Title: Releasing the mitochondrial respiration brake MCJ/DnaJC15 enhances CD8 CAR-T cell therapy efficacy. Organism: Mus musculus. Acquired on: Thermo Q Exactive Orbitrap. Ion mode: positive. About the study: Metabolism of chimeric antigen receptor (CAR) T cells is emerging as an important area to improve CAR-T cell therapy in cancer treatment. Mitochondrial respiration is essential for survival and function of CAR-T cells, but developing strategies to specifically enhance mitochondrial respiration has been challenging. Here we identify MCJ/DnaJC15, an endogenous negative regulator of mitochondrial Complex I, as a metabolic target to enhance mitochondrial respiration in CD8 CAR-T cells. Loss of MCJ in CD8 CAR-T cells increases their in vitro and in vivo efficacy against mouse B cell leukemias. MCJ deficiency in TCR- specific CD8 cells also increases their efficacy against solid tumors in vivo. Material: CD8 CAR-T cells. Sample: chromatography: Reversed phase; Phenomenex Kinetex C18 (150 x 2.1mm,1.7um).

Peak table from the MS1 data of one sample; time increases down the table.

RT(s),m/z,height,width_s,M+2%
33,524.399,3.4e5,2,-
33,298.244,3.3e5,2,-
33,356.599,3.2e5,2,-
33,538.373,3.2e5,1,-
33,510.394,3.1e5,2,-
33,511.380,2.9e5,2,-
33,345.584,2.8e5,2,-
33,330.583,2.8e5,2,-
33,377.603,2.7e5,2,-
33,380.932,2.6e5,2,-
33,535.907,2.4e5,2,-
33,365.931,2.3e5,2,-
33,539.375,2.2e5,2,-
33,370.267,2.1e5,2,-
33,534.860,2.1e5,2,-
33,545.868,2.0e5,2,-
33,84.401,1.9e5,1,-
33,464.873,1.7e5,1,-
33,515.870,1.2e6,2,-
33,341.264,8.9e5,2,-
33,506.388,7.6e5,2,-
33,359.275,7.6e5,2,-
33,368.272,5.5e5,2,-
33,293.909,5.5e5,2,-
33,478.870,5.4e5,2,-
33,560.910,5.1e5,2,-
33,292.240,5.1e5,2,-
33,545.389,4.9e5,2,-
33,339.581,4.6e5,2,-
33,517.895,4.1e5,2,-
33,334.602,4.0e5,2,-
33,365.612,3.6e5,2,-
33,383.298,3.5e5,2,-
33,374.928,3.4e5,2,-
33,340.612,3.3e5,2,-
33,355.249,2.8e5,2,-
33,314.595,2.8e5,2,-
33,380.963,2.6e5,2,-
33,546.913,7.4e5,3,-
33,333.592,6.3e5,3,-
33,351.591,5.5e5,1,-
33,602.395,4.9e5,2,-
33,356.585,4.4e5,2,-
33,352.605,4.2e5,2,-
33,315.247,3.8e5,3,-
33,362.582,1.3e6,2,-
33,360.923,1.3e6,2,-
33,363.598,1.2e6,2,-
33,394.269,1.2e6,2,-
33,371.261,1.1e6,2,-
33,413.948,1.1e6,3,-
33,374.589,1.1e6,3,-
33,400.272,9.6e5,2,-
33,394.583,9.5e5,3,-
33,198.001,9.2e5,4,-
33,386.605,9.0e5,1,-
33,375.605,8.8e5,2,-
33,558.877,7.7e5,2,-
33,400.586,7.6e5,2,-
33,407.944,7.0e5,1,-
33,588.397,6.9e5,1,-
33,349.923,6.8e5,1,-
33,397.910,6.4e5,1,-
33,401.941,6.4e5,1,-
33,380.602,5.9e5,2,-
33,392.609,5.5e5,2,-
33,567.884,5.5e5,1,-
33,344.608,4.3e5,2,-
33,377.267,4.1e5,2,-
33,371.914,4.0e5,2,-
33,409.604,3.2e5,1,-
34,426.269,1.0e6,1,-
34,423.593,1.0e6,2,-
34,390.941,9.2e5,3,-
34,388.579,9.1e5,2,-
34,404.930,8.8e5,2,-
34,429.597,8.6e5,2,-
34,396.251,8.3e5,3,-
34,391.907,8.1e5,2,-
34,417.904,7.9e5,1,-
34,405.583,7.7e5,2,-
34,414.262,7.3e5,2,-
34,420.265,7.0e5,3,-
34,392.923,6.9e5,1,-
34,449.590,6.8e5,2,-
34,404.616,6.2e5,2,-
34,411.586,5.6e5,3,-
34,554.865,5.6e5,2,-
34,431.580,5.5e5,2,-
34,356.579,5.4e5,2,-
34,179.990,5.2e5,2,-
34,415.921,3.7e5,2,-
34,402.255,1.2e6,2,-
34,396.944,1.1e6,3,-
34,380.593,9.2e5,2,-
34,386.920,8.1e5,2,-
34,529.892,7.8e5,5,-
34,443.586,7.0e5,1,-
34,389.934,6.7e5,2,-
34,427.235,6.0e5,2,-
